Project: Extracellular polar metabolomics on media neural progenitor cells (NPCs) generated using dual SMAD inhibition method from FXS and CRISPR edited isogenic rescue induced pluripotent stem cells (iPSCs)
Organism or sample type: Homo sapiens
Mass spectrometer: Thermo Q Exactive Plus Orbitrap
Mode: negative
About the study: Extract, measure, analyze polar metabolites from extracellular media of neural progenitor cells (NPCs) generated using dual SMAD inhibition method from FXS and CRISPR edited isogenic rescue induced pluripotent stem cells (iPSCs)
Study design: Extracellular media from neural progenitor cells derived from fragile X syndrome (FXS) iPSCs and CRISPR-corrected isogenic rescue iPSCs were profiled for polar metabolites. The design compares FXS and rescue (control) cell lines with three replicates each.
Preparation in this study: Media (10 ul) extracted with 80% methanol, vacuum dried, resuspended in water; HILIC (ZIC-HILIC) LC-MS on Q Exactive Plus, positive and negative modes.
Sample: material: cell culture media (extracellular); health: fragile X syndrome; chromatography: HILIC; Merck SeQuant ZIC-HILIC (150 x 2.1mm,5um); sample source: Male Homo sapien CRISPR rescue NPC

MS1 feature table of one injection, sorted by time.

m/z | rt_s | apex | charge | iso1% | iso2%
235.327 | 349 | 6.7e4 | - | - | -
106.979 | 351 | 2.6e5 | - | - | -
248.079 | 351 | 1.0e5 | - | - | -
108.977 | 351 | 6.3e4 | - | - | -
237.042 | 351 | 8.1e4 | - | - | -
133.051 | 352 | 5.9e5 | - | - | -
213.089 | 352 | 2.5e5 | - | - | -
150.030 | 352 | 1.9e5 | - | - | -
199.062 | 352 | 1.1e5 | - | - | -
89.013 | 352 | 1.1e5 | - | - | -
227.068 | 352 | 6.2e4 | - | - | -
116.049 | 352 | 5.9e4 | - | - | -
251.105 | 352 | 5.9e4 | - | - | -
155.045 | 352 | 5.7e4 | - | - | -
434.110 | 352 | 1.3e5 | - | - | -
430.187 | 352 | 6.7e4 | - | - | -
126.018 | 354 | 2.8e5 | - | - | -
76.003 | 354 | 1.8e5 | - | - | -
74.006 | 354 | 1.6e5 | - | - | -
530.291 | 354 | 5.7e4 | - | - | -
144.029 | 355 | 3.1e5 | - | - | -
133.991 | 355 | 7.3e4 | - | - | -
218.104 | 355 | 6.8e4 | - | - | -
757.253 | 355 | 6.5e4 | - | - | -
253.217 | 355 | 6.3e4 | - | - | -
74.992 | 355 | 6.1e4 | - | - | -
352.064 | 355 | 1.6e5 | - | - | -
106.980 | 356 | 5.4e5 | - | - | -
174.022 | 356 | 1.3e5 | - | - | -
146.024 | 356 | 1.1e5 | - | - | -
108.977 | 356 | 1.0e5 | - | - | -
165.077 | 356 | 9.3e4 | - | - | -
266.089 | 356 | 9.3e4 | - | - | -
187.072 | 356 | 8.5e4 | - | - | -
419.043 | 357 | 1.2e5 | - | - | -
302.001 | 357 | 8.5e4 | - | - | -
549.014 | 357 | 8.2e4 | - | - | -
514.149 | 357 | 5.7e4 | - | - | -
131.035 | 358 | 6.8e5 | - | - | -
176.001 | 358 | 3.7e5 | - | - | -
146.035 | 358 | 2.4e5 | - | - | -
116.024 | 358 | 2.2e5 | - | - | -
123.019 | 358 | 1.7e5 | - | - | -
228.089 | 358 | 1.5e5 | - | - | -
161.082 | 358 | 1.5e5 | - | - | -
191.057 | 358 | 1.2e5 | - | - | -
120.019 | 358 | 1.2e5 | - | - | -
151.061 | 358 | 1.0e5 | - | - | -
178.061 | 358 | 9.7e4 | - | - | -
199.073 | 358 | 9.2e4 | - | - | -
89.020 | 358 | 8.7e4 | - | - | -
162.030 | 358 | 8.4e4 | - | - | -
232.084 | 358 | 8.4e4 | - | - | -
177.041 | 358 | 8.2e4 | - | - | -
149.035 | 358 | 8.0e4 | - | - | -
110.043 | 358 | 7.8e4 | - | - | -
136.998 | 358 | 7.4e4 | - | - | -
147.055 | 358 | 7.1e4 | - | - | -
100.003 | 358 | 6.9e4 | - | - | -
149.986 | 358 | 6.5e4 | - | - | -
213.077 | 358 | 5.8e4 | - | - | -
322.069 | 358 | 7.2e4 | - | - | -
133.051 | 359 | 5.3e5 | - | - | -
156.056 | 359 | 1.3e5 | - | - | -
212.094 | 359 | 1.1e5 | - | - | -
203.093 | 359 | 1.0e5 | - | - | -
152.034 | 359 | 6.9e4 | - | - | -
79.956 | 361 | 3.3e5 | - | - | -
94.976 | 361 | 1.9e5 | - | - | -
196.010 | 361 | 1.8e5 | - | - | -
315.069 | 361 | 1.4e5 | - | - | -
568.012 | 361 | 1.3e5 | - | - | -
322.009 | 361 | 6.5e4 | - | - | -
383.056 | 361 | 6.2e4 | - | - | -
80.964 | 362 | 6.8e5 | - | - | -
78.965 | 362 | 3.7e5 | - | - | -
116.034 | 362 | 2.3e5 | - | - | -
139.006 | 362 | 1.9e5 | - | - | -
471.023 | 362 | 1.0e5 | 1 | 20 | -
93.045 | 362 | 9.8e4 | - | - | -
372.146 | 362 | 7.8e4 | - | - | -
89.021 | 362 | 6.8e4 | - | - | -
154.050 | 362 | 6.4e4 | - | - | -
579.208 | 362 | 3.2e5 | 1 | 27 | 5
569.009 | 362 | 1.1e5 | 1 | 25 | -
369.976 | 362 | 5.7e4 | - | - | -
567.012 | 364 | 4.5e5 | - | - | -
195.905 | 364 | 1.0e5 | - | - | -
186.113 | 364 | 9.8e4 | - | - | -
111.044 | 364 | 7.7e4 | - | - | -
102.018 | 364 | 7.7e4 | - | - | -
242.078 | 364 | 7.3e4 | - | - | -
519.155 | 364 | 6.2e4 | - | - | -
117.054 | 365 | 7.2e4 | - | - | -
644.989 | 365 | 7.0e4 | 1 | 43 | 31
133.051 | 366 | 3.4e5 | - | - | -
97.039 | 366 | 1.2e5 | - | - | -
89.036 | 366 | 1.0e5 | - | - | -
237.056 | 366 | 6.3e4 | - | - | -
549.000 | 367 | 7.0e4 | 1 | 32 | 25
139.006 | 368 | 2.2e5 | - | - | -
264.018 | 368 | 6.4e4 | - | - | -
215.056 | 368 | 5.8e4 | - | - | -
299.066 | 368 | 9.2e4 | - | - | -
79.956 | 369 | 2.7e5 | - | - | -
504.189 | 369 | 8.6e4 | - | - | -
137.986 | 369 | 8.5e4 | - | - | -
74.992 | 369 | 8.4e4 | - | - | -
114.935 | 369 | 7.7e4 | - | - | -
117.927 | 369 | 6.1e4 | - | - | -
94.971 | 371 | 1.0e5 | - | - | -
96.968 | 371 | 6.6e4 | - | - | -
415.028 | 371 | 6.4e4 | - | - | -
157.025 | 371 | 6.1e4 | - | - | -
194.905 | 372 | 5.0e5 | - | - | -
481.161 | 372 | 2.6e5 | - | - | -
185.082 | 372 | 1.5e5 | - | - | -
212.094 | 372 | 1.4e5 | - | - | -
156.056 | 372 | 1.3e5 | - | - | -
158.071 | 372 | 1.3e5 | - | - | -
196.062 | 372 | 1.3e5 | - | - | -
148.062 | 372 | 1.3e5 | - | - | -
203.093 | 372 | 1.2e5 | - | - | -
199.061 | 372 | 1.1e5 | - | - | -
174.066 | 372 | 1.1e5 | - | - | -
89.013 | 372 | 1.1e5 | - | - | -
158.035 | 372 | 1.1e5 | - | - | -
165.077 | 372 | 1.1e5 | - | - | -
135.019 | 372 | 9.3e4 | - | - | -
203.057 | 372 | 8.8e4 | - | - | -
229.072 | 372 | 8.3e4 | - | - | -
172.949 | 372 | 8.3e4 | - | - | -
142.040 | 372 | 7.5e4 | - | - | -
136.014 | 372 | 7.1e4 | - | - | -
96.044 | 372 | 6.6e4 | - | - | -
133.051 | 374 | 6.6e5 | - | - | -
108.019 | 374 | 4.6e5 | - | - | -
116.927 | 374 | 3.9e5 | - | - | -
149.046 | 374 | 3.8e5 | - | - | -
109.003 | 374 | 3.5e5 | - | - | -
152.045 | 374 | 2.3e5 | - | - | -
135.030 | 374 | 2.1e5 | - | - | -
116.024 | 374 | 1.8e5 | - | - | -
94.976 | 374 | 1.7e5 | - | - | -
113.034 | 374 | 1.7e5 | - | - | -
120.019 | 374 | 1.6e5 | - | - | -
153.030 | 374 | 1.5e5 | - | - | -
215.067 | 374 | 1.4e5 | - | - | -
176.057 | 374 | 1.2e5 | - | - | -
118.003 | 374 | 1.1e5 | - | - | -
135.066 | 374 | 1.1e5 | - | - | -
108.995 | 374 | 1.0e5 | - | - | -
205.072 | 374 | 9.7e4 | - | - | -
185.046 | 374 | 9.2e4 | - | - | -
110.043 | 374 | 8.9e4 | - | - | -
155.045 | 374 | 8.6e4 | - | - | -
165.066 | 374 | 8.3e4 | - | - | -
182.046 | 374 | 8.3e4 | - | - | -
176.046 | 374 | 8.0e4 | - | - | -
139.039 | 374 | 7.4e4 | - | - | -
115.050 | 374 | 7.1e4 | - | - | -
137.071 | 374 | 6.9e4 | - | - | -
136.039 | 374 | 6.9e4 | - | - | -
259.130 | 374 | 6.8e4 | - | - | -
193.065 | 374 | 6.7e4 | - | - | -
170.046 | 374 | 6.5e4 | - | - | -
149.035 | 374 | 6.1e4 | - | - | -
129.018 | 375 | 7.3e5 | - | - | -
243.062 | 375 | 6.2e5 | 1 | 11 | -
129.055 | 375 | 4.8e5 | - | - | -
217.071 | 375 | 4.4e5 | - | - | -
95.012 | 375 | 7.0e4 | - | - | -
234.932 | 375 | 6.1e4 | - | - | -
194.939 | 376 | 3.1e5 | - | - | -
185.111 | 376 | 1.0e5 | - | - | -
272.883 | 376 | 7.8e4 | - | - | -
156.951 | 376 | 7.0e4 | - | - | -
94.971 | 376 | 6.8e4 | - | - | -
499.150 | 376 | 5.7e4 | - | - | -
133.051 | 378 | 4.2e5 | - | - | -
134.972 | 378 | 1.1e5 | - | - | -
161.082 | 378 | 1.1e5 | - | - | -
171.040 | 378 | 9.2e4 | - | - | -
158.071 | 378 | 8.1e4 | - | - | -
218.104 | 378 | 6.2e4 | - | - | -
171.102 | 379 | 1.1e5 | - | - | -
239.071 | 379 | 9.4e4 | - | - | -
192.033 | 379 | 7.4e4 | - | - | -
135.067 | 379 | 6.4e4 | - | - | -
191.019 | 381 | 7.3e5 | 1 | 8 | -
162.959 | 381 | 6.5e4 | - | - | -
430.078 | 381 | 6.5e4 | 1 | 17 | -
311.169 | 382 | 6.8e5 | - | - | -
139.006 | 382 | 2.2e5 | - | - | -
151.025 | 382 | 1.5e5 | - | - | -
194.012 | 382 | 9.7e4 | - | - | -
143.070 | 382 | 7.9e4 | - | - | -
237.104 | 382 | 6.8e4 | - | - | -
485.134 | 382 | 6.0e4 | - | - | -
133.051 | 384 | 3.9e5 | - | - | -
